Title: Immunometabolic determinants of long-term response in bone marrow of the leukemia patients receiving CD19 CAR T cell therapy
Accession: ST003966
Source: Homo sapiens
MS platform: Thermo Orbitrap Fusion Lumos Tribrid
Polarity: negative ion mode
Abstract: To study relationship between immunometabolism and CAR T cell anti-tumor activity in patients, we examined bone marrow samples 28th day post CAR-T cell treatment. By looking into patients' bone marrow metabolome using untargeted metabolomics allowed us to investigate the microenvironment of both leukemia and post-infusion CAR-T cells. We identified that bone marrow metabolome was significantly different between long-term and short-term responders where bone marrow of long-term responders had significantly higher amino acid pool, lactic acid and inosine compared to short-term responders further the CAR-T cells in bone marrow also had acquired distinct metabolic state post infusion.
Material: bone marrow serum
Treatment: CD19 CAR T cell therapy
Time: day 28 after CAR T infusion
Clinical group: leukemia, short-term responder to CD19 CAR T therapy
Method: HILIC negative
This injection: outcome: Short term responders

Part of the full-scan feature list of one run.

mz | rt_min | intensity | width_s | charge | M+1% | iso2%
443.1750 | 1.55 | 1.3e5 | 5 | - | - | -
351.2181 | 1.55 | 9.1e4 | 10 | - | - | -
323.1866 | 1.55 | 7.6e4 | 18 | - | - | -
327.2543 | 1.55 | 6.9e4 | 4 | - | - | -
173.1183 | 1.56 | 8.5e5 | 8 | - | - | -
283.1915 | 1.56 | 6.3e5 | 13 | 1 | 21 | -
537.2512 | 1.56 | 2.6e5 | 7 | - | - | -
355.2492 | 1.56 | 1.5e5 | 13 | - | - | -
169.0177 | 1.56 | 1.3e5 | 7 | - | - | -
269.1391 | 1.56 | 1.0e5 | 5 | - | - | -
451.3071 | 1.57 | 1.0e6 | 6 | - | - | -
129.0309 | 1.57 | 9.0e5 | 4 | - | - | -
245.0671 | 1.57 | 6.8e5 | 6 | 2 | 27 | -
180.1031 | 1.57 | 4.1e5 | 4 | - | - | -
167.0350 | 1.57 | 1.2e5 | 5 | - | - | -
224.0137 | 1.57 | 7.2e4 | 3 | - | - | -
487.2736 | 1.58 | 3.1e5 | 6 | 1 | 37 | -
271.1915 | 1.58 | 2.8e5 | 6 | - | - | -
130.0659 | 1.58 | 2.4e5 | 5 | - | - | -
229.0578 | 1.58 | 2.0e5 | 3 | - | - | -
273.1457 | 1.58 | 1.8e5 | 9 | - | - | -
473.2883 | 1.58 | 1.8e5 | 6 | - | - | -
282.9790 | 1.58 | 1.4e5 | 7 | - | - | -
136.0404 | 1.58 | 1.4e5 | 5 | - | - | -
522.3525 | 1.58 | 1.2e5 | 7 | - | - | -
603.3495 | 1.58 | 1.1e5 | 18 | - | - | -
420.2086 | 1.58 | 9.8e4 | 3 | - | - | -
197.0489 | 1.58 | 9.4e4 | 9 | - | - | -
375.2025 | 1.58 | 9.3e4 | 6 | - | - | -
616.8595 | 1.58 | 9.1e4 | 8 | - | - | -
519.3696 | 1.58 | 9.0e4 | 16 | - | - | -
115.0764 | 1.58 | 8.3e4 | 11 | - | - | -
389.2700 | 1.59 | 1.1e6 | 5 | 1 | 29 | -
239.0754 | 1.59 | 9.5e5 | 18 | 2 | 34 | -
295.1915 | 1.59 | 3.8e5 | 15 | - | - | -
284.2231 | 1.59 | 2.1e5 | 8 | - | - | -
445.2965 | 1.59 | 2.0e5 | 5 | - | - | -
472.2301 | 1.59 | 1.1e5 | 11 | - | - | -
538.2548 | 1.59 | 1.1e5 | 4 | - | - | -
581.2412 | 1.59 | 1.1e5 | 7 | - | - | -
